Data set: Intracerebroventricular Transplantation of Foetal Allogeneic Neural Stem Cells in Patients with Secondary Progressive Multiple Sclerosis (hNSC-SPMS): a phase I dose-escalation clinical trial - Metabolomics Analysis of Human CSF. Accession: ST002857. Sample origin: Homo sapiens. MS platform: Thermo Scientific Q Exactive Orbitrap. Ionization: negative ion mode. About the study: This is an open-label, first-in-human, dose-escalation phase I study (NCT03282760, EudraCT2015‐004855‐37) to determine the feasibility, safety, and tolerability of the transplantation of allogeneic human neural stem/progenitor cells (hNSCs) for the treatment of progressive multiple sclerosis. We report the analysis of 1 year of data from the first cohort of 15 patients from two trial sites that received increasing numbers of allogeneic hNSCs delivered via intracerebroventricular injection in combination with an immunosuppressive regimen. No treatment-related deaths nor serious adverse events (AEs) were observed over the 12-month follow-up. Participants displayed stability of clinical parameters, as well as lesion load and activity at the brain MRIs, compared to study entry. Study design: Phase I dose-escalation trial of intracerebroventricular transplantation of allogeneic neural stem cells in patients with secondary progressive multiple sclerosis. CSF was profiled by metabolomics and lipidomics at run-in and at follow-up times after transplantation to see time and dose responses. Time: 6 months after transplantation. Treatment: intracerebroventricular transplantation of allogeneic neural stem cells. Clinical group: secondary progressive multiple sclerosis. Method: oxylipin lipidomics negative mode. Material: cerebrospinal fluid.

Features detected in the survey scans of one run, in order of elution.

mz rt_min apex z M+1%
101.9323 5.68 2.9e4 - -
187.0968 5.68 2.5e4 - -
312.4992 5.69 3.0e5 - -
433.1028 5.69 2.9e5 1 18
699.1861 5.69 2.0e5 1 59
136.0466 5.69 1.8e5 - -
167.0191 5.69 1.2e5 - -
239.4438 5.69 1.2e5 - -
137.0439 5.69 1.1e5 - -
223.3746 5.69 1.1e5 - -
222.6796 5.69 9.4e4 - -
241.0387 5.69 9.1e4 - -
238.6727 5.69 8.9e4 - -
169.0335 5.69 8.1e4 - -
313.4967 5.69 7.4e4 - -
656.9055 5.69 7.4e4 - -
717.1051 5.69 7.1e4 - -
227.0215 5.69 7.0e4 - -
583.0277 5.69 6.5e4 - -
653.4088 5.69 6.4e4 - -
734.0948 5.69 5.6e4 - -
361.0801 5.69 5.4e4 - -
296.5121 5.69 4.8e4 - -
118.9611 5.69 3.6e4 - -
164.8198 5.69 2.9e5 - -
315.0574 5.69 2.4e5 - -
285.0648 5.69 1.2e5 - -
211.0457 5.69 1.2e5 - -
210.0658 5.69 1.0e5 - -
150.9877 5.69 5.1e4 - -
713.2012 5.69 4.3e4 - -
672.1471 5.70 1.3e5 1 50
133.0677 5.70 7.4e4 - -
301.0409 5.70 6.6e4 - -
499.3640 5.70 5.8e4 - -
207.0872 5.70 4.7e4 - -
761.1295 5.70 4.0e4 - -
159.0300 5.70 3.6e4 - -
312.5068 5.70 1.1e5 - -
745.1175 5.70 1.1e5 1 69
242.0603 5.70 9.1e4 - -
162.8924 5.70 2.6e4 - -
750.0794 5.71 4.3e4 - -
159.8928 5.71 3.5e4 - -
530.1369 5.71 2.0e4 - -
521.1367 5.73 2.1e5 1 35
431.0326 5.73 1.5e5 1 25
785.0539 5.73 1.2e5 1 66
613.0756 5.73 1.5e5 1 58
795.1474 5.73 1.4e5 1 73
659.0268 5.74 2.1e5 1 54
669.1203 5.74 1.1e5 1 68
751.0764 5.74 2.6e4 - -
734.0650 5.75 1.0e5 - -
655.0685 5.75 7.0e4 - -
208.1084 5.75 2.3e4 - -
701.1659 5.76 1.9e5 1 63
597.0801 5.76 1.2e5 1 50
589.0699 5.76 1.2e5 1 44
477.3431 5.76 5.1e4 - -
686.1150 5.76 3.6e4 - -
232.9242 5.76 2.6e4 - -
216.1235 5.76 2.0e4 - -
423.0092 5.77 1.8e5 1 30
304.9642 5.77 1.5e5 - -
347.0111 5.77 1.2e5 1 26
695.1657 5.77 1.2e5 - -
699.1478 5.77 1.1e5 1 44
539.0925 5.77 1.1e5 1 47
710.1652 5.77 1.0e5 1 57
519.8342 5.77 9.4e4 1 51
771.1158 5.77 8.2e4 1 67
682.1503 5.77 6.2e4 - -
681.1501 5.77 6.0e4 - -
274.9716 5.77 4.6e4 - -
414.9967 5.77 4.6e4 - -
715.1809 5.77 4.2e4 1 63
389.0582 5.77 4.1e4 - -
393.0165 5.77 3.0e4 - -
453.0374 5.77 3.0e4 - -
704.1419 5.77 3.0e4 - -
139.0864 5.77 2.1e4 - -
736.0621 5.77 1.9e4 - -
696.1464 5.77 2.2e5 1 64
465.0561 5.77 1.1e5 1 32
463.0952 5.77 8.5e4 - -
739.1918 5.77 3.8e4 - -
725.1752 5.77 3.6e4 - -
216.0773 5.77 2.4e4 - -
705.1423 5.77 2.3e4 - -
185.0459 5.77 2.1e4 - -
170.0349 5.77 1.9e4 - -
522.3242 5.78 1.4e5 1 51
571.1110 5.78 9.1e4 1 49
519.8551 5.78 6.7e4 - -
415.0921 5.78 6.6e4 - -
301.0054 5.78 4.4e4 - -
524.3296 5.78 4.4e4 - -
701.0739 5.78 3.8e4 - -
343.0525 5.78 3.8e4 - -
719.1491 5.78 2.4e5 1 61
164.8168 5.78 1.6e5 1 15
317.0714 5.78 6.4e4 - -
312.4965 5.78 4.1e4 - -
444.0997 5.78 2.1e4 - -
224.0313 5.79 2.8e5 - -
210.0656 5.79 9.9e4 - -
223.3758 5.79 8.5e4 - -
167.0191 5.79 7.7e4 - -
313.6571 5.79 7.5e4 - -
239.4455 5.79 7.5e4 - -
746.1668 5.79 6.4e4 1 59
211.0456 5.79 5.7e4 - -
169.0335 5.79 5.2e4 - -
150.9877 5.79 4.1e4 - -
323.2204 5.79 2.5e4 - -
137.0438 5.79 2.3e4 - -
734.0955 5.79 2.1e5 1 59
490.9963 5.79 1.9e5 1 39
164.8204 5.79 1.5e5 - -
756.1144 5.79 1.4e5 1 70
773.2043 5.79 5.1e4 1 47
640.1281 5.79 4.2e4 - -
573.1090 5.79 3.6e4 - -
642.0143 5.79 3.6e4 - -
680.1543 5.79 2.9e4 - -
378.2757 5.80 3.0e4 - -
255.2327 5.81 2.4e5 - -
403.3062 5.81 5.8e4 - -
282.9948 5.81 5.5e4 - -
134.0235 5.81 3.1e4 - -
587.5074 5.81 2.7e4 - -
143.0814 5.81 2.3e4 - -
357.0138 5.81 1.4e5 1 29
447.0639 5.81 1.2e5 1 38
723.1245 5.81 6.7e4 - -
283.2642 5.81 4.9e4 - -
281.2485 5.81 4.5e4 - -
242.0606 5.81 3.5e4 - -
491.3589 5.81 2.9e4 - -
126.0183 5.81 2.2e4 - -
645.1038 5.81 2.1e4 - -
667.1414 5.82 1.8e5 1 66
685.1514 5.82 1.6e5 1 62
721.1251 5.82 6.7e4 - -
565.1085 5.82 2.6e4 - -
206.9962 5.82 4.0e4 - -
715.1253 5.83 1.5e5 1 74
793.1685 5.83 1.1e5 - -
794.1700 5.83 8.8e4 - -
243.0529 5.83 4.4e4 - -
731.1207 5.83 4.0e4 - -
463.0589 5.83 3.3e4 - -
579.0697 5.83 2.3e5 1 47
625.1484 5.83 2.1e5 1 59
761.1494 5.83 1.4e5 1 61
797.1271 5.83 1.3e5 1 68
655.0659 5.83 1.1e5 1 53
795.1671 5.83 1.1e5 1 53
581.1044 5.83 7.5e4 1 38
283.0858 5.83 7.4e4 - -
238.6771 5.83 4.5e4 - -
222.6778 5.84 5.3e4 - -
657.1582 5.85 1.9e5 1 40
565.0156 5.85 4.8e4 - -
732.0666 5.85 2.7e5 - -
733.0648 5.85 2.1e5 - -
735.0633 5.85 5.1e4 - -
713.0548 5.85 4.4e4 1 61
699.0945 5.85 2.5e4 - -
143.0701 5.85 2.2e4 - -
654.0871 5.86 1.6e5 - -
750.1338 5.86 3.3e4 - -
609.1524 5.86 3.1e4 - -
141.0293 5.86 2.1e4 - -
159.0189 5.86 1.9e4 - -
171.0302 5.86 3.7e4 - -
729.0864 5.86 2.8e4 - -
234.0880 5.86 2.0e4 - -
779.1158 5.87 1.6e5 1 63
162.0549 5.87 2.2e4 - -
113.0230 5.88 1.9e4 - -
283.2642 5.89 1.2e5 - -
752.1943 5.89 8.0e4 1 74
773.2060 5.89 6.0e4 1 65
766.2083 5.89 4.7e4 - -
767.2084 5.89 4.3e4 - -
769.1878 5.89 3.9e4 1 59
419.0505 5.89 2.4e4 - -
149.0538 5.89 2.3e4 - -
107.0430 5.89 2.2e4 - -
220.0722 5.89 2.1e4 - -
117.0274 5.89 2.0e4 - -
653.0865 5.90 2.7e5 - -
719.1492 5.90 1.8e5 1 71
655.0872 5.90 1.1e5 1 47
492.0912 5.90 2.6e4 - -
417.0712 5.90 2.3e4 - -
567.0882 5.90 2.6e5 1 47
563.1293 5.90 7.9e4 1 43
659.1571 5.90 2.8e4 - -
768.1878 5.91 4.5e4 - -
669.1428 5.91 3.1e4 - -
226.1192 5.91 2.4e4 - -
727.1088 5.91 3.2e4 - -
188.0569 5.92 2.5e4 - -
119.0350 5.92 2.3e4 - -
150.0741 5.92 2.0e4 - -
159.0401 5.93 3.8e4 - -
449.3123 5.93 3.8e4 - -
120.0271 5.93 2.1e4 - -
224.1034 5.95 2.0e4 - -
176.0709 5.95 1.9e4 - -
425.3634 5.95 2.7e4 - -
154.0274 5.95 2.0e4 - -
491.3592 5.96 5.5e4 1 37
767.5318 5.96 4.3e4 - -
497.0925 5.96 3.0e4 - -
317.0715 5.96 2.0e4 - -
201.0662 5.96 2.0e4 - -
153.0294 5.97 2.0e4 - -
781.5475 5.98 5.2e4 - -
795.5631 5.98 5.5e4 - -
769.5472 5.98 3.9e4 - -
297.1529 5.98 2.5e4 - -
473.3997 5.99 3.8e4 - -
225.1603 5.99 2.3e4 - -
595.1007 5.99 1.9e4 - -
234.0879 6.00 2.4e4 - -
186.0413 6.00 2.0e4 - -
226.1193 6.00 2.2e4 - -
233.1291 6.00 2.1e4 - -
117.0081 6.00 1.9e4 - -
240.0635 6.01 5.8e4 - -
200.0459 6.01 2.4e4 - -
229.0728 6.01 2.1e4 - -
141.0296 6.01 2.0e4 - -
113.0230 6.01 2.0e4 - -
191.0566 6.02 2.3e4 - -
122.0109 6.02 2.0e4 - -
120.0078 6.03 1.9e4 - -
114.0740 6.04 2.1e4 - -
119.0431 6.04 2.1e4 - -
128.0116 6.04 1.9e4 - -
180.0560 6.04 1.9e4 - -
202.0728 6.05 2.1e4 - -
129.0319 6.06 4.9e4 - -
186.0413 6.06 2.1e4 - -
189.0409 6.06 2.1e4 - -
141.0546 6.06 2.0e4 - -
591.4630 6.06 2.9e4 - -
174.0411 6.06 2.2e4 - -
202.1078 6.07 2.5e4 - -
108.0077 6.07 2.2e4 - -
257.1042 6.07 2.1e4 - -
220.0723 6.08 2.0e4 - -
194.0464 6.08 1.9e4 - -
212.1035 6.09 1.9e4 - -
283.0857 6.09 1.9e4 - -
160.0616 6.10 2.1e4 - -
240.0887 6.11 2.1e4 - -
155.0896 6.12 2.5e4 - -
256.1300 6.12 2.1e4 - -
191.0567 6.13 3.0e4 - -
262.1196 6.13 1.9e4 - -
129.0319 6.13 5.1e4 - -
219.0770 6.13 2.3e4 - -
142.0147 6.15 2.2e4 - -
659.1556 6.15 2.2e4 - -
463.2338 6.15 1.9e4 - -
184.0872 6.16 2.6e4 - -
122.0109 6.16 2.2e4 - -
212.0572 6.17 2.5e4 - -
202.0727 6.17 1.9e4 - -
218.1293 6.18 2.6e4 - -
156.0193 6.19 2.3e4 - -
231.1134 6.19 2.2e4 - -
272.1505 6.19 2.7e4 - -
127.0389 6.19 2.6e4 - -
224.1035 6.19 2.5e4 - -
252.1351 6.19 2.5e4 - -
163.0696 6.19 2.2e4 - -
189.0410 6.19 2.2e4 - -
120.0078 6.19 2.1e4 - -
145.0585 6.19 2.0e4 - -
618.4773 6.20 5.9e4 1 34
229.0726 6.20 2.4e4 - -
141.0546 6.21 2.0e4 - -
254.1044 6.22 2.1e4 - -
185.0712 6.22 2.0e4 - -
112.0754 6.22 2.5e4 - -
263.1401 6.22 2.3e4 - -
256.1300 6.22 2.1e4 - -
258.1352 6.22 2.1e4 - -
274.1562 6.22 1.9e4 - -
225.1603 6.24 2.0e4 - -
214.1083 6.24 2.0e4 - -
159.0402 6.25 3.0e4 - -
212.1035 6.25 2.3e4 - -
205.0612 6.27 2.2e4 - -
160.0615 6.27 2.1e4 - -
134.0110 6.28 2.2e4 - -
233.0926 6.28 2.1e4 - -
194.0464 6.28 2.2e4 - -
223.0727 6.28 2.1e4 - -
234.0879 6.29 2.4e4 - -
233.1290 6.29 2.3e4 - -
222.0780 6.29 2.2e4 - -
271.1200 6.29 2.0e4 - -
257.1042 6.30 2.3e4 - -
391.0729 6.30 2.0e4 - -
215.0569 6.30 2.0e4 - -
187.0505 6.30 2.3e4 - -
789.1446 6.30 2.1e4 - -
166.0692 6.30 1.9e4 - -
108.0077 6.31 2.4e4 - -
224.1035 6.31 2.3e4 - -
209.0826 6.31 2.1e4 - -
113.0230 6.31 1.9e4 - -
128.0115 6.32 2.5e4 - -
212.1033 6.32 2.1e4 - -
160.0386 6.32 2.1e4 - -
200.0459 6.33 2.6e4 - -
228.0774 6.33 2.3e4 - -
177.0408 6.33 1.9e4 - -
141.0296 6.35 2.0e4 - -
129.0319 6.36 6.2e4 - -
214.0616 6.36 2.5e4 - -
160.0615 6.36 2.2e4 - -
233.1291 6.37 2.4e4 - -
142.0147 6.37 2.2e4 - -
234.0879 6.37 2.4e4 - -
219.0770 6.37 2.3e4 - -
145.0585 6.37 2.1e4 - -
233.0926 6.37 2.0e4 - -
187.9410 6.38 2.6e4 - -
174.0411 6.38 2.5e4 - -
270.1540 6.38 2.2e4 - -
169.0146 6.38 1.9e4 - -
188.0570 6.39 2.8e4 - -
160.0699 6.39 2.4e4 - -
122.0109 6.39 2.3e4 - -
132.0320 6.39 2.1e4 - -
148.0584 6.39 2.0e4 - -
161.0537 6.39 1.9e4 - -
226.1193 6.39 2.5e4 - -
159.0400 6.40 3.2e4 - -
224.0934 6.40 2.5e4 - -
220.0722 6.40 2.3e4 - -
100.9322 6.40 1.9e4 - -
201.1026 6.41 2.3e4 - -
191.1009 6.41 1.9e4 - -
213.1239 6.41 1.9e4 - -
196.0719 6.42 2.5e4 - -
141.0546 6.42 2.2e4 - -
119.0431 6.43 2.3e4 - -
258.1246 6.43 2.1e4 - -
225.0883 6.44 2.1e4 - -
262.1197 6.44 2.0e4 - -
272.1505 6.45 2.4e4 - -
256.1301 6.45 2.4e4 - -
142.0147 6.45 2.3e4 - -
114.0740 6.45 2.2e4 - -
265.1478 6.45 2.8e4 - -
201.0662 6.46 2.2e4 - -
253.1193 6.47 2.5e4 - -
193.0724 6.48 2.1e4 - -
128.0115 6.49 2.1e4 - -
100.9322 6.49 2.4e4 - -
248.1040 6.49 2.4e4 - -
145.0585 6.49 2.0e4 - -
225.1603 6.50 2.4e4 - -
120.0078 6.50 2.2e4 - -
160.0616 6.50 2.4e4 - -
157.0760 6.50 2.2e4 - -
146.0460 6.51 2.4e4 - -
231.1134 6.51 2.2e4 - -
172.0381 6.52 2.5e4 - -
159.0400 6.52 2.3e4 - -
148.0585 6.52 2.2e4 - -
189.0852 6.52 2.2e4 - -
168.0193 6.52 2.1e4 - -
226.0981 6.52 2.6e4 - -
209.0826 6.52 2.2e4 - -
160.0698 6.53 2.6e4 - -
214.1084 6.53 2.2e4 - -
212.1035 6.54 2.5e4 - -
258.1355 6.54 2.3e4 - -
447.0822 6.54 2.3e4 - -
219.0771 6.55 2.6e4 - -
235.1447 6.56 2.3e4 - -
266.1511 6.56 2.0e4 - -
189.0852 6.56 2.2e4 - -
186.0300 6.56 2.2e4 - -
252.1352 6.56 2.1e4 - -
287.1513 6.57 2.2e4 - -
258.1247 6.57 2.1e4 - -
141.0296 6.58 2.3e4 - -
160.0616 6.58 2.2e4 - -
171.0430 6.58 2.4e4 - -
